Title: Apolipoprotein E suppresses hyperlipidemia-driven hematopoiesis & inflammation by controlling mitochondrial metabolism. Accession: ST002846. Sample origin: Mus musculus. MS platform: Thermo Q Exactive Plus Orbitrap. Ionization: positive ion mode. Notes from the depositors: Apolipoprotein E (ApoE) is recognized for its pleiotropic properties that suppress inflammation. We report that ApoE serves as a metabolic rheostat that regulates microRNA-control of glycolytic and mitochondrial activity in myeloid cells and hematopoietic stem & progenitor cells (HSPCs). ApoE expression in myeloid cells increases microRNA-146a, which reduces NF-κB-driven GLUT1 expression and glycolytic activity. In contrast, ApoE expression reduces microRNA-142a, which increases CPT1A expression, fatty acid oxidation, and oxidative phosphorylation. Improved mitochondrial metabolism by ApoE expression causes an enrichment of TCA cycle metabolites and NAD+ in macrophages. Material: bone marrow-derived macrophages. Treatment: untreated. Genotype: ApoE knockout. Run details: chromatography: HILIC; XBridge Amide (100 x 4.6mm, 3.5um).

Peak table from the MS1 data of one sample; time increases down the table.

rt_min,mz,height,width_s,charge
7.84,198.010,3.4e5,17,-
7.84,135.003,3.2e5,10,-
7.84,155.129,3.0e5,8,-
7.84,237.087,2.8e5,10,-
7.84,374.228,2.7e5,12,-
7.84,104.082,2.6e5,7,-
7.84,150.977,2.5e5,8,-
7.84,102.091,2.3e5,10,-
7.84,218.149,2.2e5,13,-
7.84,150.112,1.6e5,35,-
7.84,312.155,1.5e5,18,-
7.84,115.087,1.4e5,67,-
7.84,214.943,1.4e5,13,-
7.84,100.112,1.2e5,84,-
7.84,289.070,1.2e5,12,-
7.84,156.984,1.1e5,22,-
7.84,117.102,1.1e5,8,-
7.84,184.096,1.0e5,15,-
7.84,260.160,9.6e4,15,-
7.84,294.154,6.8e4,15,-
7.84,200.164,6.8e4,30,-
7.84,110.071,6.8e4,46,-
7.84,86.099,6.8e4,12,-
7.84,154.086,6.6e4,20,-
7.84,299.089,6.3e4,18,-
7.87,140.002,7.9e5,24,-
7.87,133.099,6.7e5,15,-
7.87,309.126,6.7e5,10,-
7.87,375.098,6.1e5,12,1
7.87,199.039,4.6e5,29,-
7.87,337.142,4.5e5,17,-
7.87,255.119,4.1e5,10,-
7.87,310.131,3.8e5,15,-
7.87,391.072,3.8e5,10,-
7.87,114.893,3.5e5,42,-
7.87,160.097,3.4e5,18,-
7.87,132.110,3.3e5,15,-
7.87,132.120,2.8e5,15,-
7.87,359.124,2.4e5,17,-
7.87,223.058,2.3e5,22,-
